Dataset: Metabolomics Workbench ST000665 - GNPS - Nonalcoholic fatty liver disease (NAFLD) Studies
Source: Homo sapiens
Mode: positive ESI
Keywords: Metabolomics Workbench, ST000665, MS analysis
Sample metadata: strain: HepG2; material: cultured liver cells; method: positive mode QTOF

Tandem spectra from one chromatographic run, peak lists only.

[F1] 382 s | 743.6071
    184.074 41
    600.507 19
    601.510 17
    602.515 100
    684.470 4
    732.553 8
    743.600 80

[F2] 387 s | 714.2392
    184.072 5
    264.269 15
    278.284 28
    296.294 3
    516.514 11
    534.523 49
    552.529 10
    573.486 46
    599.496 4
    696.578 100

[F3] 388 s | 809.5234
    125.000 6
    184.073 100
    185.076 33
    806.988 12

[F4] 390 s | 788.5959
    120.968 1
    164.009 2
    184.073 15
    185.076 4
    186.079 4
    187.082 1
    603.535 7
    625.520 2
    647.498 19
    665.493 1
    745.477 10
    746.574 2
    758.559 1
    768.517 1
    768.549 2
    786.050 1
    788.598 100

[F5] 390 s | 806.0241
    184.072 43
    185.074 3
    623.495 6
    746.572 6
    747.486 7
    747.571 100
    748.573 5
    784.580 10
    785.576 8
    785.607 7
    786.588 7

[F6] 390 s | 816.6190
    184.072 17
    631.563 25
    675.533 23
    758.569 100

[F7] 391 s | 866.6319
    184.072 13
    625.516 4
    626.522 15
    766.534 3
    767.542 18
    808.584 100
    866.637 21

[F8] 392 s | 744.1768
    184.074 24
    601.519 12
    602.521 62
    603.527 100

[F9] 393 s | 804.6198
    184.074 18
    619.566 7
    746.570 100
    804.613 29

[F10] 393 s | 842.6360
    184.074 15
    784.585 100
    842.632 22

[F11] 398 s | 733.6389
    125.000 4
    184.074 100
    185.077 37
    186.078 12
    715.602 4
    731.242 4

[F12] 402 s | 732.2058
    125.000 3
    184.074 100
    185.076 9
    589.517 5
    590.523 21
    591.525 36

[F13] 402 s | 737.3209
    125.001 3
    184.074 100
    185.077 42
    186.078 30
    187.081 4

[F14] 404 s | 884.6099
    184.073 20
    607.558 1
    784.566 4
    784.598 2
    785.587 38
    810.602 3
    884.610 100

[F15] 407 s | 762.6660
    86.098 4
    125.000 8
    184.074 100
    185.076 55
    186.078 33
    760.146 15

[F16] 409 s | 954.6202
    184.073 10
    760.585 100
    954.613 22

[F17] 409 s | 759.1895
    184.073 100
    185.077 12
    734.572 4
    756.549 3

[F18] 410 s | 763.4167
    125.000 3
    184.074 100
    185.077 40
    186.078 28
    187.081 4
    748.585 21
    749.588 5
    760.582 21
    761.143 5
    761.588 6

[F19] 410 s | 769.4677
    184.073 23
    627.533 9
    628.537 91
    760.584 100
    761.587 60

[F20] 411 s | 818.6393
    184.073 15
    677.550 30
    760.584 100
    818.632 12

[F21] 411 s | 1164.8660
    184.073 18
    748.584 53
    749.585 21
    749.614 5
    760.582 100
    761.585 44
    762.591 5
    782.564 42
    783.571 20
    784.588 6
    786.600 75
    787.600 31
    788.629 3
    808.582 27
    809.590 7
    1164.868 26

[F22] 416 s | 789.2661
    125.000 4
    184.074 100
    185.076 33
    186.078 19
    774.598 11
    786.598 11

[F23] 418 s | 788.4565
    125.000 5
    184.074 100
    185.077 44
    186.078 19
    786.078 9

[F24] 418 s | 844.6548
    184.073 13
    786.600 100
    844.650 17

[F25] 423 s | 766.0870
    163.149 4
    164.009 4
    184.072 5
    247.239 6
    265.251 10
    308.296 9
    339.291 17
    441.233 3
    601.575 4
    601.613 4
    603.529 100
    604.538 23
    625.523 60
    627.524 5
    628.535 11
    629.548 9
    723.495 12
    744.540 3
    744.564 10
    745.564 5
    746.569 8

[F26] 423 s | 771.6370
    184.073 5
    341.306 3
    342.308 6
    343.311 5
    628.537 24
    629.541 21
    630.545 100

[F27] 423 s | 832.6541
    184.073 17
    604.538 4
    745.558 4
    774.600 100
    832.648 16

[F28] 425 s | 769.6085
    341.305 14
    342.309 14
    626.525 3
    627.532 26
    628.534 100
    630.180 5

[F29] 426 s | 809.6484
    146.981 2
    184.073 53
    604.535 4
    625.514 2
    626.518 12
    667.556 2
    668.557 8
    750.507 16
    774.598 2
    809.646 100

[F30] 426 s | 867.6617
    341.303 6
    627.531 94
    764.463 11
    768.548 100
    807.501 34
    867.654 22

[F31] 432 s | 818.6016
    184.074 26
    633.579 13
    677.550 11
    760.584 84
    818.603 100

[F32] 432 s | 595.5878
    59.063 15
    251.238 1
    281.294 1
    282.279 2
    285.251 1
    286.246 1
    295.225 2
    296.232 1
    297.247 1
    298.243 1
    299.312 1
    300.261 1
    309.248 2
    310.247 3
    310.314 1
    312.267 1
    323.261 1
    324.262 1
    325.274 9
    326.278 10
    327.294 2
    328.294 2
    338.277 1
    339.290 6
    340.293 7
    522.385 1
    537.533 7
    560.479 14
    577.581 1
    578.497 4
    593.675 1
    595.589 100

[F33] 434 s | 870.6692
    184.073 12
    812.615 100
    870.665 19

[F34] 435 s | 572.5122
    272.230 3
    285.245 5
    286.247 8
    287.250 4
    299.258 11
    300.263 19
    301.265 16
    311.259 8
    312.262 16
    313.264 11
    314.278 5
    315.280 4
    326.278 5
    327.281 5
    340.296 3
    341.299 3
    536.476 5
    537.477 100
    555.493 7
    572.516 33

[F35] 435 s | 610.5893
    59.063 6
    310.246 6
    311.259 27
    312.262 46
    313.266 26
    337.275 15
    338.277 31
    339.283 27
    340.294 11
    341.297 8
    574.492 3
    575.494 100
    592.569 3
    593.506 20
    610.585 21

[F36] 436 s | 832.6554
    184.074 14
    691.565 6
    774.599 100

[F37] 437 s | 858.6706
    184.074 12
    800.614 100
    858.662 19

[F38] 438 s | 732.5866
    184.074 19
    591.535 100

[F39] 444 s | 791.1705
    125.000 4
    184.074 100
    185.077 32
    186.078 14

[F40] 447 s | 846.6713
    184.074 13
    705.580 4
    788.615 100
    846.667 15
